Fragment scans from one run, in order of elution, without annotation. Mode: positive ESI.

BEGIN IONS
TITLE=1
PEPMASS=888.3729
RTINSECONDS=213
126.055 16
136.063 27
138.042 24
307.146 16
365.146 22
366.135 20
375.132 19
393.141 19
396.112 18
409.203 32
422.169 18
445.158 15
531.205 17
553.260 22
559.175 33
576.205 25
577.188 39
577.233 19
594.218 27
613.311 19
705.241 18
716.318 19
726.304 16
740.257 26
741.255 18
757.282 36
853.348 16
888.375 100
END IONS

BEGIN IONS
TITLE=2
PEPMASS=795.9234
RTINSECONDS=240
120.065 12
132.083 12
196.046 11
229.145 100
230.150 25
244.114 15
263.131 73
264.135 23
296.166 11
323.164 22
358.110 11
407.194 12
410.914 11
467.241 11
474.238 11
503.779 19
511.766 11
559.246 12
560.244 15
579.295 11
585.297 46
585.374 18
586.306 15
658.980 11
664.860 18
687.418 12
774.064 12
795.917 56
END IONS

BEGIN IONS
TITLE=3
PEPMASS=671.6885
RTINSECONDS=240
120.066 11
166.073 12
203.123 5
217.122 9
229.148 11
233.076 5
263.131 100
264.136 19
279.106 7
297.145 6
313.144 6
318.124 7
323.164 10
324.173 6
399.200 6
408.211 5
413.235 5
431.209 8
455.367 5
481.202 5
488.257 7
508.309 6
544.295 9
552.334 6
577.794 5
585.301 11
613.363 6
634.682 6
END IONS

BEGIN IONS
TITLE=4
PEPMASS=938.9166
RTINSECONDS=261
133.957 6
138.037 7
211.139 8
212.139 8
221.999 6
231.162 10
232.066 7
259.043 6
299.164 7
310.202 10
350.164 6
371.402 6
409.160 6
441.303 100
442.308 34
443.310 9
540.373 12
572.231 6
583.232 21
584.229 6
653.371 6
657.231 6
684.748 7
698.263 14
711.285 8
783.723 7
797.321 12
933.892 8
END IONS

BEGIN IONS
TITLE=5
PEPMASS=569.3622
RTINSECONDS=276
86.040 12
86.076 12
110.053 11
120.061 23
129.087 16
201.115 38
215.127 28
224.056 11
229.107 32
229.145 100
230.148 19
231.161 13
243.202 11
261.149 12
313.209 13
326.229 11
328.215 21
342.193 16
355.225 16
389.752 14
438.449 11
454.302 19
470.258 17
501.275 12
513.238 12
523.316 11
551.364 16
556.374 15
END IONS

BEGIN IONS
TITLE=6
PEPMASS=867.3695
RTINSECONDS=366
120.063 6
134.992 5
203.092 6
215.142 6
217.083 5
219.144 6
308.775 5
353.210 8
364.162 5
366.141 5
367.215 8
389.297 5
429.928 6
453.163 100
453.351 5
454.166 59
455.165 36
455.300 5
466.301 4
490.888 6
490.918 5
496.741 5
557.819 6
571.086 6
575.064 6
655.113 5
687.997 5
706.342 5
END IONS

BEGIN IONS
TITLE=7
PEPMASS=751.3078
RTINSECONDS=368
120.048 8
161.011 8
173.081 6
202.079 8
244.084 7
249.150 9
284.283 6
313.136 7
313.199 8
326.772 9
336.113 6
336.977 7
337.050 6
337.093 7
358.065 7
364.242 7
390.274 6
420.036 7
429.171 6
437.192 100
437.395 6
438.195 71
438.254 7
438.982 6
439.199 23
441.297 6
472.905 6
632.002 6
END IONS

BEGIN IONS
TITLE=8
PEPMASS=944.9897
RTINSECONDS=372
87.079 82
126.048 95
168.026 85
189.105 96
217.080 63
229.123 77
237.090 59
251.027 63
302.166 60
318.193 70
362.200 78
456.165 67
458.150 100
490.262 66
560.319 81
604.599 74
620.351 67
667.088 68
670.378 97
712.823 79
733.982 90
809.119 71
836.684 78
859.143 70
888.808 78
906.856 67
926.004 64
944.994 93
END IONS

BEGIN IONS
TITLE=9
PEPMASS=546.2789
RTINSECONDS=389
101.039 9
104.091 14
106.029 9
120.949 11
131.073 9
133.066 9
148.104 9
154.996 9
161.117 11
162.125 9
163.094 10
172.099 8
184.062 100
184.111 9
185.064 13
185.124 9
185.979 10
213.193 9
228.930 9
246.937 9
259.226 11
272.115 9
299.976 11
361.267 8
376.006 9
394.768 9
433.183 9
458.233 8
END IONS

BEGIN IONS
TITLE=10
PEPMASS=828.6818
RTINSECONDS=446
86.075 9
102.056 10
146.969 10
152.018 11
164.914 10
184.063 100
184.092 14
192.036 13
247.002 10
264.262 9
283.010 10
285.135 13
291.976 9
325.153 10
349.198 10
449.165 9
465.236 11
481.237 9
487.278 11
506.889 12
532.937 10
546.340 22
555.136 9
592.252 9
620.277 9
647.524 14
654.924 15
680.255 10
END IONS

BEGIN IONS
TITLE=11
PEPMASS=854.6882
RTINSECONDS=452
129.037 11
146.962 12
171.140 15
184.061 100
185.071 11
198.850 15
274.975 10
283.017 16
293.102 10
313.044 13
316.044 14
349.945 12
359.044 15
422.982 10
461.898 13
478.980 11
484.303 16
487.287 13
508.470 14
510.292 13
512.301 11
521.789 13
584.748 11
635.910 11
671.361 12
702.748 13
745.311 10
851.692 11
END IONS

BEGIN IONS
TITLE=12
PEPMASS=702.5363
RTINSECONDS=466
84.063 14
86.079 13
89.041 15
89.063 13
93.995 15
146.974 13
147.003 11
176.054 11
183.884 11
184.062 100
185.068 15
223.881 12
265.145 11
266.278 11
268.285 11
280.268 12
312.872 15
336.868 11
337.265 43
338.273 25
339.278 13
364.251 20
440.208 11
489.884 11
503.365 13
504.293 11
555.367 12
556.084 12
END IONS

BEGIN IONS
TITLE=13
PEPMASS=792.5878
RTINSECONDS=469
95.070 6
98.087 8
104.103 7
109.089 7
124.984 6
162.037 7
166.994 6
184.061 100
231.095 6
314.999 6
321.236 7
342.959 6
353.272 6
443.010 5
450.823 6
453.300 7
456.722 6
465.228 6
479.851 6
555.301 13
557.303 5
577.359 6
585.152 6
605.553 20
606.552 9
712.526 6
789.566 8
790.555 9
END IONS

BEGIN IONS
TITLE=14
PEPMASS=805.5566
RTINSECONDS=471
67.061 4
86.077 4
104.087 4
124.987 5
131.860 4
146.967 8
146.984 4
148.935 4
184.062 100
193.034 4
389.297 4
418.948 4
491.469 4
514.959 4
599.500 6
600.480 4
607.476 4
621.480 6
622.479 7
672.438 4
743.424 4
748.506 4
768.372 5
781.443 5
792.770 4
802.660 7
803.682 4
805.552 11
END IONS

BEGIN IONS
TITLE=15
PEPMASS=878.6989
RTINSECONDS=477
86.075 13
121.085 10
168.031 10
184.063 100
185.060 10
247.068 11
283.014 10
298.992 9
304.976 11
313.287 11
331.956 15
337.098 15
410.379 9
432.802 12
454.164 10
498.151 9
536.795 9
546.817 11
562.515 10
571.214 11
601.517 13
603.534 12
605.572 10
618.136 9
647.402 10
770.513 11
815.596 9
840.507 11
END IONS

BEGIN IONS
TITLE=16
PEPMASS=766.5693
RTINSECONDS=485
97.089 13
98.967 11
101.960 17
123.099 11
132.081 13
163.994 12
164.998 10
184.062 100
185.066 24
199.097 11
274.076 10
301.130 11
321.917 11
361.273 13
365.137 13
377.051 11
386.282 12
387.283 12
388.293 13
430.909 11
457.835 11
473.021 11
559.044 12
573.191 10
579.180 11
628.557 11
732.245 11
766.578 12
END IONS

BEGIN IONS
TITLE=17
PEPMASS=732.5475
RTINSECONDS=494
124.984 11
128.944 10
156.037 10
167.035 12
184.061 100
185.062 19
217.077 9
221.120 12
225.036 12
226.940 12
286.210 9
309.995 11
341.282 12
370.831 9
370.938 11
390.789 11
392.071 10
407.870 10
412.827 10
417.928 11
423.182 10
484.102 11
497.317 11
515.803 13
517.240 9
522.320 10
587.534 11
666.482 10
END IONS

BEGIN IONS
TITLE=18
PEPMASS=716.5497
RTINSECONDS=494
124.993 14
160.021 14
163.999 16
166.086 14
171.085 13
184.062 100
184.208 16
185.064 15
202.113 16
242.849 18
337.266 43
338.266 16
339.274 14
346.036 14
369.068 15
369.343 14
371.229 15
435.307 13
473.808 14
505.212 16
575.503 22
577.508 19
600.982 16
601.518 15
624.517 15
647.482 16
647.755 14
699.180 14
END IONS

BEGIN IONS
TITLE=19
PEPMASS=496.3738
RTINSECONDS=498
81.048 8
84.065 8
97.091 8
103.031 9
133.068 8
134.986 14
155.009 9
167.031 8
173.008 7
190.988 7
233.176 6
243.010 7
270.308 8
321.365 7
322.341 100
322.399 7
323.345 38
326.941 7
340.353 34
341.356 9
342.345 7
347.250 6
420.317 14
437.438 6
476.346 15
494.197 7
494.354 12
494.555 8
END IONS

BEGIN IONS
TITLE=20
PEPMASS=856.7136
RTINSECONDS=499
124.988 10
125.988 10
169.016 13
184.063 100
185.065 11
186.069 7
201.029 9
251.090 7
299.935 8
317.191 8
331.102 12
335.013 10
405.857 7
538.322 9
577.520 8
599.517 11
605.455 9
630.209 8
667.515 7
671.547 10
673.491 10
673.599 8
686.434 8
688.853 9
725.567 7
759.554 7
853.684 9
854.680 18
END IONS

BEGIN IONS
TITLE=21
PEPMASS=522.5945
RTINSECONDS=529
134.985 6
147.998 7
152.025 8
169.179 7
180.944 7
182.112 7
184.059 8
184.874 7
207.086 6
211.016 7
230.920 5
247.158 7
257.015 6
268.291 6
270.305 10
282.900 6
326.089 5
338.098 6
352.389 8
387.283 6
404.192 6
407.264 5
433.985 6
463.181 5
466.472 5
519.344 6
520.419 6
522.593 100
END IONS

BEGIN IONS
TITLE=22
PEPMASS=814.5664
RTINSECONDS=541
61.941 6
73.084 5
123.104 5
125.115 4
166.042 4
180.877 5
184.061 100
185.065 13
207.987 8
263.229 5
265.268 4
274.082 7
326.007 4
339.283 4
340.146 5
417.225 4
424.754 4
466.541 4
572.473 5
614.611 5
628.538 4
629.543 4
669.632 4
696.465 6
810.582 5
810.620 7
811.599 8
812.540 5
END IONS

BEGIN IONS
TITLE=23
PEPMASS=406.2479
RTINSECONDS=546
91.037 17
101.974 4
116.932 5
118.048 9
119.071 10
120.071 5
134.076 5
142.896 5
180.067 5
183.106 6
193.087 5
196.102 53
197.103 6
198.105 5
203.098 5
210.121 6
212.077 5
240.121 4
250.177 4
264.265 5
266.240 5
269.080 5
289.177 5
345.160 5
360.295 5
397.486 4
401.487 5
406.249 100
END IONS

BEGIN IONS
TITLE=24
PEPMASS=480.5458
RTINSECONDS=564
117.041 12
184.872 10
186.878 7
197.055 8
258.270 8
270.213 5
270.304 7
273.280 12
300.055 9
311.246 7
315.158 5
337.092 9
341.293 8
442.258 8
459.824 9
466.447 12
480.546 100
END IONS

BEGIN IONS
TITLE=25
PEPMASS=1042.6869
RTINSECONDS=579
203.109 8
265.252 12
267.989 11
345.271 8
424.214 8
449.103 8
515.677 8
521.499 9
538.514 50
538.597 8
540.532 9
556.527 100
557.528 53
558.524 10
559.525 8
610.710 10
643.327 9
668.815 9
718.575 9
758.525 13
768.561 8
780.560 14
780.638 11
781.559 9
783.557 10
806.559 9
817.577 13
867.631 11
END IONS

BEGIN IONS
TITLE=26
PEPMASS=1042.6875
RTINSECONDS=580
90.047 17
146.965 11
148.921 12
184.070 9
224.155 11
240.235 9
282.266 11
300.286 9
538.507 16
539.516 13
540.532 23
556.159 10
556.299 11
556.527 100
557.536 45
558.528 15
574.202 9
582.007 12
631.512 9
771.506 10
780.548 32
781.547 10
788.559 13
791.557 10
806.540 9
806.575 9
825.504 9
1026.487 10
END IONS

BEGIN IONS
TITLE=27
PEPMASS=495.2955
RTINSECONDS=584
89.038 6
134.987 5
146.996 5
166.083 5
184.879 11
198.066 5
239.133 5
240.931 5
242.235 10
248.156 6
270.340 6
271.275 5
298.305 5
318.239 5
319.123 4
357.027 5
362.194 9
363.200 6
364.215 5
371.133 4
449.371 5
456.403 6
475.311 5
492.319 5
492.527 4
493.365 5
493.554 7
495.297 100
END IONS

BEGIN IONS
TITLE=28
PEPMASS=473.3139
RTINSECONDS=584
95.070 8
108.018 9
132.083 10
173.023 8
188.995 9
193.073 8
196.923 9
225.075 7
231.125 8
249.061 38
249.103 8
250.061 7
305.124 100
306.125 14
329.310 8
347.172 8
348.010 8
361.027 10
361.186 92
362.192 22
363.188 14
414.201 9
416.912 7
417.248 18
418.256 9
419.265 8
470.400 8
473.309 10
END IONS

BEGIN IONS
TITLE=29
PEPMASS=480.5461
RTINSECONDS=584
160.021 7
165.057 7
178.115 7
182.098 6
184.872 7
195.111 8
197.071 7
203.996 12
212.233 7
225.084 8
229.267 7
236.218 7
239.059 8
242.269 15
243.298 7
256.291 15
258.277 16
262.971 7
337.104 8
337.254 8
344.145 9
344.193 7
404.428 7
413.202 7
416.259 8
464.517 7
478.271 7
480.547 100
END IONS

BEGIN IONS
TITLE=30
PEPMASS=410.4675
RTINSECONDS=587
105.053 10
124.981 8
126.042 10
136.050 7
147.032 5
161.117 8
165.009 7
186.214 8
187.215 6
189.004 6
214.242 5
216.925 7
242.292 10
243.274 5
253.126 8
268.077 7
301.140 6
367.208 6
408.188 5
408.248 6
410.470 100
END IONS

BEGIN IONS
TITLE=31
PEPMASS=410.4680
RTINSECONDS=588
107.035 10
119.029 13
153.172 11
173.055 8
176.918 11
183.082 9
186.221 9
187.218 5
239.170 7
242.275 10
242.834 10
247.046 9
255.123 9
266.124 9
268.116 10
271.161 6
284.337 7
301.131 7
304.188 9
323.360 8
337.164 6
408.453 10
410.465 100
END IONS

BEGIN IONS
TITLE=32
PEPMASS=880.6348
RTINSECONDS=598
90.957 14
115.096 20
118.013 13
124.984 13
173.138 13
184.062 100
207.983 17
216.910 13
235.019 14
239.231 14
265.253 18
299.243 18
305.975 32
352.897 13
365.788 14
473.579 15
538.520 38
539.519 25
539.589 13
556.524 97
556.623 14
557.534 36
558.529 14
601.509 18
624.215 14
717.310 14
808.480 14
878.713 22
END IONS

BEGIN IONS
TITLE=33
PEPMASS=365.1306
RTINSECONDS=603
90.957 77
155.068 46
162.034 56
176.051 67
184.097 61
184.875 62
200.106 82
226.102 30
226.943 72
230.138 56
231.077 44
240.115 65
242.149 59
279.115 61
282.092 78
284.286 44
287.911 54
305.031 46
305.149 68
309.135 100
314.315 29
321.154 51
346.188 70
349.172 78
352.120 39
363.120 52
365.130 42
END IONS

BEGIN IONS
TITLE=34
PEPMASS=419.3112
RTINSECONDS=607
148.071 8
148.158 7
149.010 100
150.014 21
151.176 9
154.957 7
162.118 7
168.963 6
180.984 9
184.884 9
184.964 9
206.884 6
216.907 8
221.046 6
225.082 9
300.142 5
303.156 8
308.108 6
313.231 12
316.186 5
321.137 7
335.181 8
345.235 7
353.080 8
361.187 6
371.241 6
376.187 8
378.203 6
END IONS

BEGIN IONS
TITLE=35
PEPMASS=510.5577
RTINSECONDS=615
88.056 18
134.995 11
147.069 12
158.006 10
168.983 11
191.016 11
216.065 10
216.916 11
240.266 10
254.274 44
254.320 16
256.252 28
256.283 10
267.329 12
268.295 12
270.272 11
282.305 11
283.313 14
286.305 18
331.935 11
338.371 10
339.339 11
373.186 10
390.259 12
492.541 29
495.334 11
508.541 100
510.562 100
END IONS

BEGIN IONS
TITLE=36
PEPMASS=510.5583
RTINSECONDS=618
99.096 12
132.969 11
133.075 11
226.139 12
240.251 11
242.835 15
254.277 37
255.275 17
256.259 21
258.272 12
268.301 11
270.297 13
282.307 40
283.312 11
286.306 25
296.338 11
315.183 13
381.340 22
383.331 11
441.291 11
446.390 11
447.928 15
465.508 14
483.163 11
492.545 36
493.554 14
508.541 93
510.557 100
END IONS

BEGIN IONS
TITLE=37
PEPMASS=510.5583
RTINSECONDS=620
88.056 7
127.061 6
148.916 6
190.013 7
216.910 6
226.238 6
240.275 6
254.241 6
256.253 14
268.292 6
282.308 11
283.174 6
283.723 7
284.316 6
285.303 6
289.279 6
326.341 7
372.172 6
381.320 6
427.504 7
448.336 6
464.524 9
492.539 21
493.556 14
507.551 6
508.560 23
508.568 33
510.558 100
END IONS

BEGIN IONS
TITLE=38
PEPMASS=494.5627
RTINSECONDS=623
80.930 6
85.085 6
120.974 8
133.073 7
143.093 7
161.001 6
182.142 6
187.085 5
206.021 8
251.034 6
253.035 5
268.292 7
284.283 6
297.002 6
298.305 5
309.104 6
311.096 5
349.184 5
365.167 9
370.013 5
421.234 8
450.275 5
455.300 8
478.455 5
492.381 6
492.502 5
492.556 7
494.564 100
END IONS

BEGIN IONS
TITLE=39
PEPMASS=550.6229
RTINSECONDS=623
81.052 15
96.061 11
133.063 10
142.927 12
158.948 13
162.987 15
177.106 11
185.118 12
200.154 10
214.205 11
254.263 11
268.290 10
270.312 18
282.239 10
282.263 11
282.323 11
298.099 12
299.317 15
299.347 14
313.270 14
319.308 11
355.212 10
448.194 10
469.384 10
492.542 17
508.543 17
534.568 10
550.626 100
END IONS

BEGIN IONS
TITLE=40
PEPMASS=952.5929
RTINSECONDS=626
86.077 8
175.127 6
278.992 10
417.067 7
417.217 7
455.368 7
588.287 6
588.581 6
636.613 5
683.448 8
720.018 6
720.738 6
780.549 7
817.578 5
822.166 6
849.180 5
863.817 6
872.885 6
876.937 6
883.737 6
884.352 8
884.607 100
884.710 8
885.614 39
885.667 10
886.615 23
887.614 6
906.582 14
END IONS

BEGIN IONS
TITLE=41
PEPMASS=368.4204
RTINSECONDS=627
165.155 5
173.073 6
183.176 8
200.165 9
209.111 6
213.100 7
215.834 8
234.140 7
240.075 6
266.140 7
283.132 7
284.280 6
312.131 7
323.110 7
324.312 7
326.191 4
327.143 6
337.255 8
343.214 4
349.317 6
368.421 100
END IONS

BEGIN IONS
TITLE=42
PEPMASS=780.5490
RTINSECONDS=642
94.055 21
101.081 17
102.048 21
146.969 46
177.103 26
184.062 100
191.086 21
197.080 23
216.922 27
235.089 21
325.203 19
331.898 18
357.063 24
361.260 32
365.248 18
385.224 22
404.044 17
432.087 18
449.288 19
534.328 18
575.602 17
576.509 19
597.482 54
598.483 45
721.479 46
722.472 28
723.484 24
780.546 53
END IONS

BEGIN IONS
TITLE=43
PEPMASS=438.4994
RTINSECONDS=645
85.080 11
103.986 10
107.070 11
107.952 8
114.941 7
134.026 8
140.890 4
142.934 8
176.054 7
187.814 8
190.008 6
210.877 7
214.242 9
226.949 8
242.273 6
242.836 5
253.157 8
266.114 7
285.055 9
297.108 6
309.096 8
326.876 7
338.178 7
367.138 10
378.241 5
379.363 6
383.388 8
438.499 100
END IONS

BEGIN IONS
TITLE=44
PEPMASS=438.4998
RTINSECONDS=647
80.930 9
119.161 8
146.033 9
146.998 8
149.079 8
153.047 9
169.084 10
173.068 8
176.049 14
185.876 8
186.207 9
188.026 8
190.008 7
193.070 8
195.957 9
195.982 10
196.118 8
208.881 6
214.239 15
215.241 7
225.093 8
230.977 8
233.024 10
272.102 7
323.160 9
436.362 8
436.869 8
438.499 100
END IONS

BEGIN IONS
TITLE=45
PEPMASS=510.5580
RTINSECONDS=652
75.009 6
177.003 5
184.877 5
208.020 6
213.002 5
213.986 5
236.057 5
254.277 14
255.271 5
255.790 6
258.268 16
268.038 5
282.309 17
283.306 9
284.288 5
286.305 8
292.980 5
337.229 5
338.380 6
346.758 5
359.316 5
367.928 5
430.329 5
478.316 6
492.551 17
493.552 10
508.543 18
510.556 100
END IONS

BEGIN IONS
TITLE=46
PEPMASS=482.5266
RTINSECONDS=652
82.920 10
85.085 12
162.042 9
184.876 11
185.882 10
197.960 10
214.251 9
218.209 10
226.243 23
226.282 15
227.186 12
242.834 26
251.053 14
254.216 12
254.274 15
254.320 12
256.293 10
282.304 10
283.309 11
299.206 12
373.105 10
379.259 9
380.410 9
452.501 10
465.514 10
480.505 23
480.545 26
482.523 100
END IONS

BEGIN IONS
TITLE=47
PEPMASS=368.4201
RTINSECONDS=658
82.926 8
90.957 9
97.081 11
105.051 9
119.044 13
124.076 12
126.039 8
130.144 13
134.003 14
158.088 13
162.037 7
182.069 7
183.095 9
189.099 7
224.000 12
254.031 13
256.251 13
284.286 9
312.324 9
318.810 11
324.317 14
325.138 12
325.379 6
365.107 10
366.183 9
366.320 6
366.365 8
368.419 100
END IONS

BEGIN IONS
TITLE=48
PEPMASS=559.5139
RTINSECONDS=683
80.928 14
110.053 11
133.070 9
134.992 9
135.096 13
147.003 18
158.958 18
159.105 12
168.023 10
209.031 8
223.938 9
226.942 16
250.722 9
294.936 9
309.233 10
334.308 9
337.134 10
353.222 9
363.924 10
371.156 8
388.890 9
419.372 8
472.473 10
500.350 9
503.276 9
520.565 9
530.998 8
559.517 100
END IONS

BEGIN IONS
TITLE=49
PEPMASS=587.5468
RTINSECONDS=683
80.926 7
132.974 6
134.002 8
145.093 9
164.211 7
191.007 13
208.879 6
216.912 7
226.872 8
226.945 7
249.044 8
252.949 7
255.054 9
255.280 8
256.946 9
283.332 6
286.002 8
314.859 6
316.947 8
360.160 7
375.251 8
386.983 7
397.186 8
494.409 9
516.116 9
519.137 8
532.465 9
587.546 100
END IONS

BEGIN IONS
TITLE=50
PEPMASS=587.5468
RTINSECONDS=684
87.961 17
126.051 11
143.070 12
151.059 11
158.947 17
162.038 12
176.054 12
183.128 12
185.887 11
198.856 10
206.989 12
216.914 11
216.986 11
218.910 18
219.907 11
226.944 19
233.016 11
244.043 12
256.816 10
262.875 10
301.828 10
311.355 13
323.046 12
326.341 11
516.500 12
538.551 11
539.779 12
587.546 100
END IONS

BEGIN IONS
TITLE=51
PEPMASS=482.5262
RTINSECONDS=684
80.928 18
87.958 20
130.085 20
151.994 19
160.024 15
162.982 18
176.052 15
179.096 18
195.960 21
224.879 15
226.244 14
255.285 16
256.248 16
262.846 16
268.295 20
282.326 19
286.302 20
288.161 19
318.137 14
363.086 15
382.156 14
436.491 18
451.505 14
464.521 19
465.511 31
480.511 25
480.543 31
482.526 100
END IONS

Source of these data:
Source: Homo sapiens
MS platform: maXis
Method: C18 reversed-phase, positive ESI, maXis qTOF
Material: sputum
Title: Cross Sectional CF Sputum Samples
MassIVE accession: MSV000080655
